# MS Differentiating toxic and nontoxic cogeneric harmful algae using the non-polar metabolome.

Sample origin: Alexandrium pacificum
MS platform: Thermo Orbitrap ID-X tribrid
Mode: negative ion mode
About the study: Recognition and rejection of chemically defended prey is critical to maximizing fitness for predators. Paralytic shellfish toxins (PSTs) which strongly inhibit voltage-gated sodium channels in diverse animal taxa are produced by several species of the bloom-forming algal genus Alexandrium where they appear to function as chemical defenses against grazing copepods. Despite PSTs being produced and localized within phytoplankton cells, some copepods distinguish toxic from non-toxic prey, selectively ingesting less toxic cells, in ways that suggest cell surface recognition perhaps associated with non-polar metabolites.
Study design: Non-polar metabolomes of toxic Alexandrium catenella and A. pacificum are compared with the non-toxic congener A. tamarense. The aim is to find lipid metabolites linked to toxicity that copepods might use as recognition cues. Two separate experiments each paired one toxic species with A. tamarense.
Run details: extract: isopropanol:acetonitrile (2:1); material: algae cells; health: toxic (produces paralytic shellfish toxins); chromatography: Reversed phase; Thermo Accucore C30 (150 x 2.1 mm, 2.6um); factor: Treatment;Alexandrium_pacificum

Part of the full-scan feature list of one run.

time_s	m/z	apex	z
282	1311.081	1.4e5	-
282	743.532	1.2e5	-
282	839.641	1.1e5	1
282	1252.044	4.8e5	1
282	173.435	1.5e5	-
282	689.584	1.5e5	-
282	748.514	1.2e5	1
283	677.515	4.6e5	1
283	1074.621	3.2e5	1
283	751.693	2.7e5	1
283	1214.025	2.4e5	1
283	566.478	1.8e5	1
283	952.516	1.8e5	-
283	843.672	1.7e5	1
283	1337.097	1.7e5	1
283	1242.016	1.7e5	1
283	507.443	1.5e5	-
283	703.527	1.3e5	-
283	806.525	1.1e5	-
283	1656.163	1.1e5	1
283	674.517	5.0e5	1
283	669.436	4.4e5	1
283	1097.880	3.0e5	1
283	760.504	2.4e5	1
283	704.547	2.2e5	1
283	754.563	1.9e5	1
283	951.513	1.6e5	-
283	1110.965	1.5e5	1
283	745.537	1.4e5	1
283	673.520	1.3e5	-
284	733.574	6.5e5	1
284	937.611	2.0e5	1
284	1123.879	1.6e5	1
284	1365.057	1.5e5	1
284	1096.882	1.1e5	-
284	829.521	2.4e5	1
285	646.472	3.1e5	1
285	959.912	1.5e5	-
285	960.916	1.5e5	-
286	514.460	2.5e5	-
